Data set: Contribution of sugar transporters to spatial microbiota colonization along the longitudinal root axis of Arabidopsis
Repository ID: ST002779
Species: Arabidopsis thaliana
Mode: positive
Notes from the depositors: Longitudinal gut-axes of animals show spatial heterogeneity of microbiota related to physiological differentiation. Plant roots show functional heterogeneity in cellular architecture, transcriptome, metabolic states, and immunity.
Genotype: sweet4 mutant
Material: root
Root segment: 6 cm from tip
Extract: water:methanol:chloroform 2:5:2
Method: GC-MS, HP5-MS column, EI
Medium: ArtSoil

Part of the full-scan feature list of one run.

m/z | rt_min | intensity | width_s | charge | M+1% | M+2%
450.2 | 23.68 | 1.7e4 | 2 | 1 | 46 | 29
221.1 | 23.70 | 1.5e4 | 3 | 1 | 24 | 16
120.1 | 23.92 | 1.9e4 | 2 | - | - | -
111.1 | 23.92 | 1.4e4 | 2 | 1 | 15 | 23
396.4 | 23.92 | 1.2e5 | 2 | 1 | 33 | 7
129.1 | 23.92 | 1.1e5 | 2 | 1 | 18 | 22
357.4 | 23.92 | 1.1e5 | 2 | 1 | 29 | 4
381.4 | 23.92 | 4.9e4 | 2 | 1 | 31 | 7
145.1 | 23.92 | 3.9e4 | 2 | - | - | -
95.1 | 23.92 | 3.9e4 | 2 | - | - | -
121.1 | 23.92 | 3.7e4 | 2 | - | - | -
107.1 | 23.92 | 3.4e4 | 2 | - | - | -
133.1 | 23.92 | 3.2e4 | 2 | - | - | -
119.1 | 23.92 | 3.2e4 | 2 | - | - | -
356.3 | 23.92 | 3.1e4 | 2 | - | - | -
159.1 | 23.92 | 2.9e4 | 2 | - | - | -
81.1 | 23.92 | 2.8e4 | 2 | 1 | 13 | -
105.1 | 23.92 | 2.6e4 | 2 | - | - | -
135.1 | 23.92 | 2.4e4 | 2 | - | - | -
109.1 | 23.92 | 2.4e4 | 2 | - | - | -
149.1 | 23.92 | 2.2e4 | 3 | 1 | 18 | -
160.1 | 23.92 | 2.2e4 | 2 | - | - | -
163.1 | 23.92 | 2.2e4 | 2 | 1 | 19 | 29
71.1 | 23.92 | 2.0e4 | 2 | - | - | -
143.1 | 23.92 | 2.0e4 | 2 | - | - | -
69.1 | 23.92 | 1.9e4 | 3 | 1 | 12 | -
213.1 | 23.92 | 1.9e4 | 2 | - | - | -
93.1 | 23.92 | 1.9e4 | 2 | - | - | -
85.1 | 23.92 | 1.8e4 | 2 | 1 | 10 | 8
173.1 | 23.92 | 1.8e4 | 2 | - | - | -
471.4 | 23.92 | 1.7e4 | 2 | 1 | 38 | 10
146.1 | 23.92 | 1.4e4 | 2 | - | - | -
123.1 | 23.92 | 1.4e4 | 2 | 1 | 17 | -
486.5 | 23.93 | 5.0e4 | 2 | 1 | 41 | 11
255.2 | 23.93 | 3.3e4 | 2 | 1 | 27 | 12
161.1 | 23.93 | 2.7e4 | 2 | - | - | -
275.3 | 23.93 | 2.3e4 | 2 | 1 | 26 | 4
91.0 | 23.93 | 1.6e4 | 2 | - | - | -
97.1 | 23.93 | 1.5e4 | 2 | 1 | 13 | -
203.1 | 23.93 | 1.4e4 | 2 | - | - | -
